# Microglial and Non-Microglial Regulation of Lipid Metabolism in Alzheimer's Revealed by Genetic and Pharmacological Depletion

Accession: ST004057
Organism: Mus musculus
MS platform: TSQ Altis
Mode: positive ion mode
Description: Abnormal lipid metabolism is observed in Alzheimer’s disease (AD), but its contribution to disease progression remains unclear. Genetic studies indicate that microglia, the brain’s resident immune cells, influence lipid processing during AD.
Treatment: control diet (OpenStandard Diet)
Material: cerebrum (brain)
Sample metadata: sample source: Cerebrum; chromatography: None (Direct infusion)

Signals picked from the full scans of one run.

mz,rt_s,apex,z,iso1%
636.0,390,2.0e5,-,-
829.3,390,2.0e5,-,-
846.1,390,2.0e5,-,-
639.1,390,1.9e5,-,-
827.1,390,3.5e5,-,-
862.6,390,2.9e5,-,-
658.1,390,2.6e5,-,-
956.2,390,1.9e5,-,-
864.3,390,1.9e5,-,-
882.2,390,1.8e5,-,-
642.2,390,1.8e5,-,-
705.2,390,1.8e5,-,-
870.4,391,2.4e5,-,-
862.9,391,2.1e5,-,-
883.0,391,2.1e5,-,-
894.3,391,1.8e5,-,-
615.2,392,3.7e5,-,-
851.9,392,2.3e5,-,-
865.2,392,2.3e5,-,-
953.4,392,2.3e5,-,-
985.8,392,2.2e5,-,-
917.4,392,2.2e5,-,-
707.0,392,2.2e5,-,-
867.0,392,2.1e5,-,-
957.3,392,2.0e5,-,-
674.0,393,3.5e5,-,-
651.3,393,3.4e5,-,-
878.9,393,2.5e5,-,-
951.5,393,2.0e5,-,-
919.0,393,1.9e5,-,-
950.1,393,1.8e5,-,-
969.5,393,1.8e5,-,-
985.1,393,1.8e5,-,-
885.9,394,3.2e5,-,-
748.8,394,3.0e5,-,-
926.7,394,2.6e5,-,-
925.4,394,1.9e5,-,-
927.7,395,4.1e5,-,-
895.4,395,3.0e5,-,-
973.2,395,1.9e5,-,-
657.5,396,5.8e5,-,-
745.1,396,3.0e5,-,-
663.4,396,2.7e5,-,-
890.5,396,2.7e5,1,79
713.9,396,2.3e5,-,-
919.4,396,2.3e5,-,-
665.1,396,2.1e5,-,-
856.2,396,2.1e5,-,-
727.2,396,2.0e5,-,-
990.1,396,2.0e5,-,-
942.4,397,2.7e5,-,-
891.7,397,2.7e5,-,-
957.5,397,2.2e5,-,-
666.5,397,1.8e5,-,-
963.6,397,1.8e5,-,-
710.3,398,4.3e5,-,-
863.8,398,3.0e5,-,-
909.7,398,2.7e5,1,77
941.4,398,2.6e5,-,-
662.5,398,2.4e5,-,-
655.8,398,2.2e5,-,-
934.3,398,2.1e5,-,-
987.2,398,2.0e5,-,-
949.1,398,1.9e5,-,-
657.2,398,2.7e5,-,-
671.7,398,2.4e5,-,-
947.7,398,2.2e5,-,-
706.4,398,2.2e5,-,-
990.9,398,1.8e5,-,-
859.7,399,3.0e5,-,-
843.4,399,2.7e5,-,-
924.6,399,2.3e5,-,-
690.9,399,2.3e5,-,-
944.1,399,2.1e5,-,-
701.1,399,1.9e5,-,-
749.2,400,9.2e5,1,41
748.2,400,3.9e5,-,-
717.2,400,3.4e5,-,-
911.5,400,2.8e5,-,-
998.5,400,2.5e5,-,-
712.1,400,2.4e5,-,-
956.8,400,2.2e5,-,-
996.6,400,2.2e5,-,-
958.7,400,2.1e5,-,-
907.9,401,2.2e5,1,90
655.5,401,1.9e5,-,-
778.6,402,6.2e5,-,-
828.4,402,3.7e5,-,-
945.9,402,2.9e5,-,-
921.4,402,2.2e5,-,-
964.6,402,2.1e5,-,-
863.2,402,2.1e5,-,-
977.1,402,1.9e5,-,-
963.3,402,1.8e5,-,-
872.1,402,2.7e5,-,-
942.8,402,2.6e5,-,-
968.8,402,2.5e5,-,-
910.1,402,2.3e5,-,-
996.0,402,2.1e5,-,-
984.2,402,2.0e5,-,-
